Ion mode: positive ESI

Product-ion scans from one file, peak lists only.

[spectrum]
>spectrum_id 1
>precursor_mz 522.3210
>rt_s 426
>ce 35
m/z | int
154.086 | 12
172.097 | 13
342.202 | 100
343.205 | 15
367.234 | 13
415.255 | 11
427.770 | 10
428.263 | 18
436.776 | 30
437.276 | 14
439.771 | 10
458.297 | 17
476.789 | 31
477.291 | 15
513.315 | 89
513.815 | 45
514.316 | 11
515.659 | 10

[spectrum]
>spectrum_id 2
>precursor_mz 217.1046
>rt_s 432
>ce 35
m/z | int
80.948 | 10
126.091 | 39
155.070 | 11
170.063 | 12
170.118 | 14
172.133 | 12
176.972 | 29
188.074 | 30
189.102 | 10
194.974 | 19
198.058 | 81
198.112 | 100
199.062 | 18
199.096 | 12
199.115 | 11
200.092 | 17
200.128 | 74
217.107 | 34

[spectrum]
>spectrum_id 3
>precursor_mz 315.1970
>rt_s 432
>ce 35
m/z | int
154.086 | 5
172.097 | 9
221.139 | 36
245.150 | 6
285.172 | 4
287.885 | 2
306.192 | 100
306.693 | 26
307.194 | 4

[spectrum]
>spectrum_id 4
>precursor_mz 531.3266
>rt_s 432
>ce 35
m/z | int
154.086 | 8
172.097 | 18
263.160 | 41
264.164 | 4
324.192 | 7
342.202 | 100
343.205 | 14
367.234 | 11
400.250 | 35
400.751 | 13
433.266 | 92
434.269 | 17
445.781 | 99
446.283 | 40
446.784 | 7
458.297 | 29
459.301 | 6
522.321 | 7

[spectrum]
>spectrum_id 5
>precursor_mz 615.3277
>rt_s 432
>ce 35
m/z | int
319.125 | 8
341.109 | 9
430.156 | 5
447.263 | 8
448.167 | 11
456.269 | 9
465.274 | 5
470.272 | 16
513.782 | 100
514.283 | 47
514.785 | 9
541.309 | 11
542.291 | 7
576.262 | 15
579.809 | 13
580.310 | 7
606.322 | 46
606.823 | 24

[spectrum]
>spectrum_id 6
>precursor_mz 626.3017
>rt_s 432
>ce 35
m/z | int
370.172 | 6
380.193 | 5
388.183 | 7
398.203 | 15
416.214 | 11
442.228 | 5
451.230 | 20
459.256 | 8
469.240 | 73
470.243 | 15
487.251 | 41
488.254 | 10
539.252 | 9
539.753 | 5
569.231 | 100
570.234 | 24
608.291 | 10
608.790 | 9

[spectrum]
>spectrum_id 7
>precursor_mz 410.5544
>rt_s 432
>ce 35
m/z | int
147.076 | 21
185.056 | 22
203.066 | 16
231.061 | 29
245.077 | 41
271.158 | 22
308.159 | 26
313.703 | 59
314.204 | 19
319.125 | 13
327.700 | 100
328.202 | 31
345.177 | 35
380.695 | 19
380.871 | 18
381.202 | 13
391.747 | 39
392.248 | 17

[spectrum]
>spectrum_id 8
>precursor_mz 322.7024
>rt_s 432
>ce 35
m/z | int
143.118 | 100
144.121 | 8
171.113 | 80
172.116 | 5
223.069 | 4
225.160 | 10
246.182 | 5
270.181 | 26
277.096 | 40
278.100 | 4
293.899 | 19
294.895 | 18
300.130 | 12
304.145 | 71
305.114 | 5
305.147 | 11
305.248 | 6
306.095 | 44

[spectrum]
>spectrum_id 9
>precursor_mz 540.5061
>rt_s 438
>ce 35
m/z | int
156.076 | 22
183.112 | 31
201.123 | 30
229.118 | 65
308.159 | 100
459.172 | 28
460.241 | 25
478.253 | 16
483.478 | 42
483.729 | 26
486.908 | 35
487.242 | 31
523.919 | 25
529.922 | 29
530.256 | 15
531.500 | 56
531.750 | 61
532.002 | 41

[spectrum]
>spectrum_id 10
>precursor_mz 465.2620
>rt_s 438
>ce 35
m/z | int
245.077 | 4
286.685 | 8
343.227 | 58
343.728 | 19
351.206 | 9
351.707 | 3
398.742 | 3
399.714 | 7
400.211 | 4
407.748 | 67
408.250 | 24
408.720 | 100
409.221 | 37
409.722 | 6
416.261 | 4
456.257 | 3
456.748 | 15
457.249 | 5

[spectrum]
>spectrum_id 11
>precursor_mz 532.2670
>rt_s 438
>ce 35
m/z | int
217.082 | 28
235.092 | 15
345.140 | 17
363.151 | 27
428.250 | 49
429.253 | 10
465.748 | 19
466.249 | 9
470.740 | 19
471.238 | 11
479.745 | 100
480.247 | 47
480.748 | 10
514.256 | 9
514.753 | 10
515.284 | 33
523.261 | 79
523.762 | 35

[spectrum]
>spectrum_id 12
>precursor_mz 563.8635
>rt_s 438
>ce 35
m/z | int
215.139 | 8
342.202 | 13
359.228 | 8
385.244 | 10
402.271 | 9
448.284 | 10
469.806 | 26
470.307 | 12
478.318 | 12
478.820 | 7
512.308 | 8
533.337 | 9
545.854 | 9
546.350 | 9
554.858 | 96
555.354 | 100
555.854 | 33
556.353 | 8
